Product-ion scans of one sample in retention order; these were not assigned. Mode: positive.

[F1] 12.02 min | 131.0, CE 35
{81.6, 0.03}
{84.9, 1.00}
{87.0, 0.03}
{109.9, 0.04}
{113.1, 0.06}
{118.9, 0.04}

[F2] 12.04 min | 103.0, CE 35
{59.9, 1.00}
{81.8, 0.75}
{84.9, 0.82}
{90.7, 0.62}

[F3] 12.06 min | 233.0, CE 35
{153.0, 0.12}
{171.2, 0.07}
{174.2, 0.06}
{177.0, 0.05}
{187.1, 0.05}
{191.9, 1.00}
{192.9, 0.10}
{194.9, 0.07}
{209.2, 0.03}
{209.8, 0.27}
{210.8, 0.03}
{214.0, 0.03}
{215.1, 0.08}
{216.1, 0.02}
{218.0, 0.14}

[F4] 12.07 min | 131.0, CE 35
{81.6, 0.03}
{84.8, 1.00}
{87.1, 0.04}
{110.1, 0.05}
{113.0, 0.07}
{118.9, 0.04}

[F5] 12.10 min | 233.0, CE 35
{153.0, 0.13}
{171.3, 0.07}
{174.2, 0.07}
{177.0, 0.06}
{187.1, 0.05}
{191.2, 0.16}
{191.9, 1.00}
{193.0, 0.11}
{194.9, 0.07}
{209.8, 0.36}
{210.9, 0.04}
{214.0, 0.04}
{215.1, 0.09}
{216.1, 0.02}
{217.9, 0.17}
{219.1, 0.03}

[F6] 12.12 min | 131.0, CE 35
{81.5, 0.04}
{84.9, 1.00}
{87.1, 0.05}
{90.3, 0.03}
{110.0, 0.07}
{113.1, 0.10}
{118.9, 0.04}

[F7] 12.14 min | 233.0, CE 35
{153.0, 0.13}
{171.1, 0.07}
{174.2, 0.05}
{177.0, 0.06}
{187.1, 0.05}
{191.3, 0.18}
{191.9, 1.00}
{193.0, 0.11}
{194.9, 0.06}
{209.8, 0.35}
{211.0, 0.04}
{214.1, 0.02}
{215.1, 0.09}
{216.0, 0.02}
{218.0, 0.15}
{219.1, 0.03}

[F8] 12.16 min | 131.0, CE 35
{74.1, 0.02}
{81.5, 0.04}
{84.9, 1.00}
{87.0, 0.04}
{90.3, 0.02}
{110.1, 0.07}
{112.9, 0.09}
{119.0, 0.06}

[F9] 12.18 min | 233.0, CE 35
{153.0, 0.12}
{171.2, 0.07}
{174.1, 0.07}
{177.0, 0.06}
{187.1, 0.05}
{191.2, 0.20}
{191.9, 1.00}
{192.9, 0.12}
{194.9, 0.07}
{209.8, 0.36}
{210.8, 0.04}
{214.0, 0.03}
{215.1, 0.09}
{216.1, 0.02}
{217.9, 0.17}
{219.0, 0.03}

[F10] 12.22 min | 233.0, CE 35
{153.0, 0.10}
{171.2, 0.05}
{174.1, 0.05}
{176.9, 0.05}
{187.1, 0.04}
{191.9, 1.00}
{193.0, 0.09}
{195.0, 0.06}
{209.3, 0.04}
{210.0, 0.24}
{210.9, 0.03}
{214.0, 0.02}
{215.1, 0.06}
{217.9, 0.15}

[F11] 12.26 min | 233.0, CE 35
{153.0, 0.09}
{171.2, 0.07}
{174.2, 0.06}
{177.0, 0.04}
{187.0, 0.05}
{191.2, 0.18}
{191.9, 1.00}
{192.9, 0.11}
{194.9, 0.07}
{209.2, 0.03}
{209.9, 0.29}
{210.9, 0.04}
{214.0, 0.03}
{215.1, 0.08}
{216.1, 0.02}
{218.0, 0.17}
{219.0, 0.02}

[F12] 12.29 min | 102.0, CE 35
{59.9, 1.00}
{81.8, 0.68}
{82.5, 0.03}
{84.9, 0.40}
{90.7, 0.53}

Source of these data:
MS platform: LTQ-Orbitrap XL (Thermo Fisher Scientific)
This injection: blank or medium control
Title: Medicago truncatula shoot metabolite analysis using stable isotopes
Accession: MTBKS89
